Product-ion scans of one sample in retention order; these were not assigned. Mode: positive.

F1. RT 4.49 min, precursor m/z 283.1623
107.0497   1000; 108.0517   135; 133.9300   40; 165.0972   138; 189.1314   578; 190.1305   233; 191.1850   204; 235.0428   164; 261.0648   240; 267.8974   44

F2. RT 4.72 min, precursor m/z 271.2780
93.0712   46; 227.0956   50; 240.2318   691; 240.2893   33; 241.2382   39; 254.2548   178; 255.2502   25; 271.2742   1000

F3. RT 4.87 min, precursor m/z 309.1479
105.0735   602; 107.0452   518; 133.0641   482; 145.0906   518; 147.0843   556; 157.0646   611; 161.0574   241; 162.0618   565; 163.0695   546; 178.0538   333; 185.0954   491; 187.0734   1000; 197.0582   445; 207.0743   445; 215.1129   417; 223.1129   491; 229.0800   602; 235.0832   435; 237.0794   620; 240.1054   435; 245.1900   426; 247.0727   472; 253.1181   426; 255.1051   463; 271.2414   648; 272.1724   611; 277.1295   454; 307.1536   370

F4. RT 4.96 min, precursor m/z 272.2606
118.9951   94; 168.1019   67; 176.0236   83; 183.1732   40; 195.1757   55; 217.0733   56; 217.1473   86; 225.1126   80; 235.1678   58; 236.2450   112; 254.2024   32; 254.2459   1000; 255.1921   49; 255.2532   177; 256.2574   89; 265.2032   59; 272.2596   828

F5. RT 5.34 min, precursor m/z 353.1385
121.0982   101; 183.1769   40; 188.1853   34; 223.1516   48; 243.1660   58; 288.9700   53; 314.3915   47; 331.3076   111; 335.2295   104; 337.2241   109; 351.2238   115; 353.1384   1000

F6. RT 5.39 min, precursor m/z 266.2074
95.0886   1000; 168.7985   243; 182.0672   905; 213.1169   676; 215.0182   811; 231.1590   392

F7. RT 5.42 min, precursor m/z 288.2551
99.0093   199; 106.0845   119; 120.9545   114; 205.0128   114; 206.1379   110; 217.1924   87; 226.2183   1000; 227.2173   98; 240.2734   96; 249.1748   85; 270.2743   94; 271.1886   103; 271.2707   156; 286.2821   156

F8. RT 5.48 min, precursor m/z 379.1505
195.0204   40; 217.1410   41; 260.1107   40; 279.1571   47; 282.2856   23; 318.8881   52; 325.2456   47; 331.1750   42; 332.9477   25; 343.2449   30; 377.1893   32; 377.2336   69; 377.2774   58; 379.1531   1000

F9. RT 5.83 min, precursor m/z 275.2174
181.1251   133; 183.1727   566; 201.1865   130; 229.9891   168; 242.1407   133; 257.2108   1000; 258.2076   101; 273.1660   260

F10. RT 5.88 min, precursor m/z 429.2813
115.0764   94; 172.9938   138; 194.9464   112; 194.9965   114; 195.1354   71; 229.9457   108; 235.0526   37; 327.0924   77; 391.1732   100; 394.0262   92; 394.3248   100; 427.1595   96; 427.3620   67; 429.2836   1000

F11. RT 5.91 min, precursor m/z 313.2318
168.0806   48; 173.1360   70; 181.1564   60; 182.0695   46; 230.1389   61; 269.2263   130; 271.1737   25; 279.2161   56; 295.2302   113; 297.2429   53; 313.2352   1000

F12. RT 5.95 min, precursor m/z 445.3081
133.0981   145; 164.9849   53; 207.1057   94; 305.8380   148; 327.2718   81; 340.3149   127; 342.9220   99; 389.3111   140; 401.2250   66; 408.3179   38; 413.3006   117; 420.1822   89; 443.3986   74; 445.3134   1000

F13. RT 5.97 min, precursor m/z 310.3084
109.1034   70; 195.0953   65; 224.0878   95; 238.2558   62; 252.1291   147; 266.1082   105; 292.2961   83; 297.1745   56; 310.3064   1000

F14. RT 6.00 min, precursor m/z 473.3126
97.0996   70; 99.0736   45; 133.0948   19; 161.0895   81; 183.9889   67; 235.0680   42; 236.1496   74; 237.1162   58; 267.1512   58; 285.1903   59; 333.1310   61; 342.1985   49; 365.2481   42; 369.1378   27; 393.1667   85; 394.1542   43; 409.1290   38; 425.1566   38; 427.1448   158; 429.2643   32; 431.1488   36; 433.1106   45; 439.3275   36; 471.2765   50; 471.3584   34; 473.3102   1000

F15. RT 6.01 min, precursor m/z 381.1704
113.1313   83; 181.1159   83; 185.1160   40; 239.1498   130; 253.1339   108; 261.0343   170; 266.1035   198; 271.1577   145; 319.7610   62; 379.2455   176; 381.1715   1000

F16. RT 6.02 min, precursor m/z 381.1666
143.1038   148; 159.0521   99; 330.2638   157; 362.3287   133; 379.1326   111; 381.1699   1000

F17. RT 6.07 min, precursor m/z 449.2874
125.0977   100; 175.0608   165; 186.0830   78; 231.1338   100; 270.1471   233; 275.1293   78; 277.2019   190; 291.0018   80; 312.0297   143; 371.9159   43; 373.2663   43; 419.1780   138; 420.1884   133; 422.1825   130; 429.3713   138; 437.1817   35; 438.1946   68; 447.2823   128; 449.2885   1000

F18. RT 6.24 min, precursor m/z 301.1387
238.0070   750; 245.0778   850; 263.1445   1000; 267.2431   767; 282.2769   817; 299.1024   717

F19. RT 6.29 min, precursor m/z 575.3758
149.0257   98; 171.0975   107; 206.0917   61; 221.1365   116; 227.1282   74; 239.2474   104; 255.2373   82; 263.0022   82; 271.0243   63; 273.8505   72; 279.1599   246; 280.1776   61; 281.1383   84; 283.2202   70; 284.1770   61; 301.1407   195; 354.2507   65; 407.1801   93; 411.2947   74; 436.2555   75; 470.2410   100; 478.1533   74; 526.9818   72; 533.2061   72; 572.3115   79; 573.3229   119; 573.3798   96; 575.3816   1000

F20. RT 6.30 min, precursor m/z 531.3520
97.0975   43; 143.1109   43; 177.1092   32; 207.1784   53; 227.0780   41; 228.2065   25; 265.1990   22; 343.2512   53; 353.2366   31; 369.2322   30; 371.2367   102; 376.2304   27; 383.1938   23; 387.2361   48; 388.2397   27; 435.2770   24; 463.2388   26; 463.2749   36; 475.3125   34; 490.2065   32; 501.3496   27; 513.3342   47; 514.3449   23; 528.3914   40; 529.2717   25; 529.3215   33; 529.8151   43; 531.3511   1000

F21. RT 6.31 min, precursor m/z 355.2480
99.9910   114; 107.0856   70; 111.1191   64; 147.0908   51; 165.1114   42; 184.0751   55; 195.1503   37; 231.0840   53; 252.2570   38; 254.2917   55; 254.7967   27; 299.1209   37; 310.3137   26; 313.2867   95; 319.2231   27; 331.2954   286; 332.3006   64; 333.2989   47; 335.2894   83; 339.2068   37; 349.3116   100; 353.2096   35; 353.3621   103; 355.2440   1000

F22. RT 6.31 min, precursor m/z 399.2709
105.0713   19; 124.0387   89; 151.0162   89; 203.1203   25; 243.0403   78; 255.1683   100; 265.0809   60; 275.0838   69; 301.1554   75; 309.2774   93; 310.2775   82; 320.9946   71; 331.2126   52; 340.2758   53; 363.1928   39; 363.3218   74; 380.2925   93; 383.1620   110; 399.2685   1000

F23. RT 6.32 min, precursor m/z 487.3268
139.0731   56; 153.0952   36; 177.1202   38; 197.0417   50; 217.1445   54; 233.1134   44; 243.1284   42; 255.1687   43; 265.1067   31; 267.1542   39; 267.2084   28; 271.1075   40; 273.1756   42; 287.2731   19; 323.9413   45; 339.2515   43; 341.2477   49; 359.2006   41; 366.1537   32; 371.2230   27; 403.7286   50; 431.2746   36; 442.1902   27; 470.3038   40; 471.4150   47; 485.2569   29; 485.3387   53; 487.3268   1000

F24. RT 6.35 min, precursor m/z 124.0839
124.0361   311; 124.0856   1000

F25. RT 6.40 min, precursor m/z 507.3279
95.0878   117; 191.0795   117; 219.1135   108; 233.0776   103; 259.1096   40; 263.2392   82; 264.2027   61; 281.0186   119; 323.0474   89; 336.9104   61; 341.1805   101; 377.2675   103; 386.3258   89; 399.1495   122; 451.2026   52; 473.3381   124; 482.0015   103; 483.1749   134; 486.1606   59; 487.3409   84; 504.3596   115; 507.3235   1000

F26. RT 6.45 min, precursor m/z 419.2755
129.0566   88; 163.0780   52; 218.1599   55; 237.1859   39; 243.0627   54; 294.1362   41; 303.1418   70; 306.3132   74; 315.2110   64; 333.1679   62; 353.1785   75; 362.2108   39; 377.1675   52; 385.3016   49; 395.1797   35; 399.2255   23; 417.2569   70; 417.3724   126; 419.2770   1000

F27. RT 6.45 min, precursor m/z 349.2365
148.0485   121; 161.0053   35; 287.8459   25; 313.2781   58; 332.1980   15; 349.2336   1000

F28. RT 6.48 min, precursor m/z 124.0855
124.0375   597; 124.0868   1000

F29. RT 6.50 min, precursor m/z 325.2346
175.1368   923; 178.9944   969; 240.2193   723; 241.1459   923; 249.2539   569; 265.2572   1000; 267.1215   569; 285.1795   646; 299.8952   508; 309.2224   400; 323.1165   554

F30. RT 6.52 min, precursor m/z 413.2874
109.1014   99; 125.0620   74; 125.0956   61; 151.1080   38; 174.0934   64; 184.0777   69; 193.1176   58; 199.1483   96; 245.0067   74; 255.2314   68; 271.1549   146; 286.1897   31; 309.1637   39; 325.0796   82; 339.0844   53; 347.2519   60; 386.1018   62; 395.3064   68; 397.1889   46; 397.3044   64; 398.2583   89; 399.1603   53; 411.1622   47; 411.2112   60; 411.3235   56; 413.2880   1000

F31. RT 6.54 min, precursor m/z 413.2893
119.0798   45; 133.0812   23; 211.1467   79; 222.1452   89; 252.0515   61; 283.2691   55; 332.1386   40; 366.2992   43; 380.2516   36; 413.2845   1000

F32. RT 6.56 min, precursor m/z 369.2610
192.1382   184; 207.1338   147; 233.0399   191; 263.0706   125; 327.0755   1000; 327.2050   119; 328.0878   206; 329.2840   34; 367.2612   94; 367.3664   100; 369.2572   875

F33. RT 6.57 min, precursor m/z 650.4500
95.0842   23; 97.0605   27; 177.1121   32; 189.1087   28; 247.1914   23; 283.1641   33; 283.2601   23; 284.2815   30; 289.1825   23; 307.1706   25; 315.2112   20; 351.1874   24; 405.2254   24; 407.2493   18; 415.1194   16; 419.2252   39; 425.3109   33; 440.3082   24; 459.3649   26; 479.3621   28; 553.4338   35; 564.9551   20; 568.3726   28; 603.2884   17; 631.3947   24; 647.4258   32; 648.4800   15; 650.4532   1000

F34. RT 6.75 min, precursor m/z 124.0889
124.0381   208; 124.0867   1000

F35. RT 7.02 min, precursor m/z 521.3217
99.9887   71; 165.0956   52; 177.1146   125; 185.1156   186; 191.0102   154; 192.8500   63; 247.0686   69; 253.1577   48; 255.1386   42; 265.0784   252; 266.0680   48; 277.2116   56; 284.1739   63; 291.1940   57; 309.2309   47; 310.2728   76; 339.3026   40; 409.1935   642; 410.2284   62; 411.1932   61; 412.2049   47; 419.2320   51; 423.2478   86; 433.2575   53; 460.1075   66; 493.1753   53; 519.4007   45; 521.3227   1000

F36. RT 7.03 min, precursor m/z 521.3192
102.0663   85; 133.0832   330; 146.9794   151; 177.1119   158; 185.1124   364; 193.1132   106; 223.1321   203; 229.2116   164; 235.0572   146; 245.2214   142; 265.0875   318; 283.2627   136; 285.2768   179; 287.2966   158; 303.1464   121; 309.2812   88; 311.2910   91; 321.1384   76; 333.1897   158; 377.2162   127; 403.2173   161; 409.1998   552; 410.1924   146; 419.2714   115; 477.2934   139; 519.2302   97; 519.3470   167; 521.3242   1000

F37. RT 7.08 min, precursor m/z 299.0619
191.1834   85; 227.0344   83; 257.2695   106; 266.9982   200; 282.0471   71; 283.0415   169; 284.0268   273; 299.0605   1000

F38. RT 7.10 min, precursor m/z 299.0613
171.0091   95; 224.0238   80; 227.0149   100; 239.1992   61; 239.2359   74; 255.0497   102; 256.2574   69; 257.2408   71; 265.0168   46; 267.0054   164; 267.9943   108; 281.0506   152; 283.0220   190; 284.0420   86; 299.0593   1000

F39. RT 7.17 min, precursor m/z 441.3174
99.0759   26; 123.0805   55; 133.0891   28; 135.1202   35; 147.0628   23; 176.0047   32; 193.0808   10; 198.0827   18; 221.1667   33; 265.2561   34; 331.2348   29; 361.3328   124; 362.3354   17; 363.3275   22; 363.3481   40; 369.1910   28; 369.2678   29; 381.3198   20; 407.3158   22; 409.3462   17; 422.3766   29; 424.3154   32; 425.3385   39; 439.2432   44; 439.3251   33; 441.3182   1000

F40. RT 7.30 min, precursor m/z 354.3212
93.0329   51; 96.0195   55; 101.0691   96; 107.0522   68; 111.0604   114; 113.0796   49; 135.0810   100; 145.0992   76; 229.1952   66; 253.2948   49; 257.2234   97; 275.2428   68; 283.2620   45; 293.2454   63; 303.2750   49; 312.2722   91; 313.2878   145; 315.2838   49; 331.3043   1000; 332.2995   248; 333.3076   77; 349.3136   109; 354.3174   764

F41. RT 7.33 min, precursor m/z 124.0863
122.7817   29; 123.0896   180; 124.0421   179; 124.0865   1000; 124.4570   20

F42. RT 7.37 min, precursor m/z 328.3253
137.0974   220; 169.1241   211; 263.1003   203; 263.2301   167; 286.2627   137; 293.1329   203; 309.1117   242; 309.2066   207; 311.2885   70; 312.2976   141; 313.1927   185; 321.2865   115; 326.2769   1000

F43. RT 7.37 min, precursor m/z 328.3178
119.0806   104; 165.1100   104; 207.1269   52; 211.1250   100; 214.8789   67; 242.1924   77; 245.0045   64; 251.1995   65; 269.1825   65; 270.1025   77; 293.2931   74; 294.1820   68; 312.2377   37; 312.2922   85; 325.0627   80; 326.2545   91; 328.3201   1000

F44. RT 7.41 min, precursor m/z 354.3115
85.1027   138; 95.0173   101; 100.0639   37; 113.0846   74; 118.0740   49; 131.0874   146; 175.0692   74; 209.0109   99; 227.1306   90; 258.2400   115; 297.2860   21; 302.7878   35; 313.2855   84; 331.3018   1000; 332.3052   275; 333.2957   66; 349.3061   78; 354.3167   750

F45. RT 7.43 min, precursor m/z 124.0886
123.0965   118; 124.0414   70; 124.0869   1000

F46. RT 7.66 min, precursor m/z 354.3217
87.0462   70; 99.0596   70; 101.0584   57; 111.1180   64; 113.0774   88; 117.0672   56; 131.0904   29; 169.1927   59; 205.1250   102; 225.2054   55; 229.2027   89; 241.1993   21; 245.2193   41; 312.2720   50; 313.1762   31; 313.2988   158; 314.2859   53; 331.3020   1000; 332.3201   167; 349.3161   40; 351.2963   40

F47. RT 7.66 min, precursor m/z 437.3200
109.0988   201; 130.0476   161; 187.1480   139; 221.1350   297; 223.1151   176; 231.1703   198; 233.1597   183; 237.1242   157; 328.1843   165; 339.2686   220; 395.1728   66; 419.3694   121; 437.3240   1000

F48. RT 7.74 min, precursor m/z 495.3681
95.0866   25; 177.1059   106; 183.0989   84; 216.9965   62; 227.0639   29; 244.1716   63; 280.1875   56; 308.1463   50; 311.3027   41; 341.2414   59; 347.2128   60; 355.2210   28; 381.2783   119; 399.2950   49; 417.3244   45; 423.3129   35; 477.2934   91; 493.2345   45; 495.3664   1000

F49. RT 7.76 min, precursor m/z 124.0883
123.0905   71; 123.1103   46; 124.0359   103; 124.0856   1000

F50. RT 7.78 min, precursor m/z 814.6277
101.0682   136; 109.1069   256; 117.0909   185; 125.1285   142; 127.0670   147; 133.0889   414; 159.0984   125; 161.0561   169; 177.1112   177; 189.0821   144; 191.1283   139; 205.0842   161; 221.1389   131; 225.1396   131; 238.0172   131; 311.2895   172; 329.1605   136; 329.1796   136; 341.2046   131; 422.3395   117; 429.2318   177; 461.1555   139; 529.3161   131; 553.3987   128; 582.4137   128; 747.4062   125; 798.5615   139; 814.6232   1000

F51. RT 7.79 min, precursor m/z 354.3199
79.0223   79; 95.0140   117; 107.0573   104; 111.1151   81; 131.0893   76; 132.0888   70; 145.1097   60; 148.0843   52; 155.1785   87; 185.1511   45; 191.0690   57; 210.1887   69; 216.1963   83; 245.2356   79; 257.2317   39; 266.2333   56; 299.1608   38; 313.2968   308; 314.2942   93; 331.3004   617; 332.1855   20; 332.3031   122; 333.3095   79; 333.8504   21; 352.3402   56; 354.3164   1000

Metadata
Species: Homo sapiens
Mass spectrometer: maXis
Preparation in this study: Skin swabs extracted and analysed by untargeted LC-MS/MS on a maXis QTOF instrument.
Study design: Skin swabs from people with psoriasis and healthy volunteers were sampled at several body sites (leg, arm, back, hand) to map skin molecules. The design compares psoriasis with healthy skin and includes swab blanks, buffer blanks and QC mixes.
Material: skin swab
Clinical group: psoriasis
Data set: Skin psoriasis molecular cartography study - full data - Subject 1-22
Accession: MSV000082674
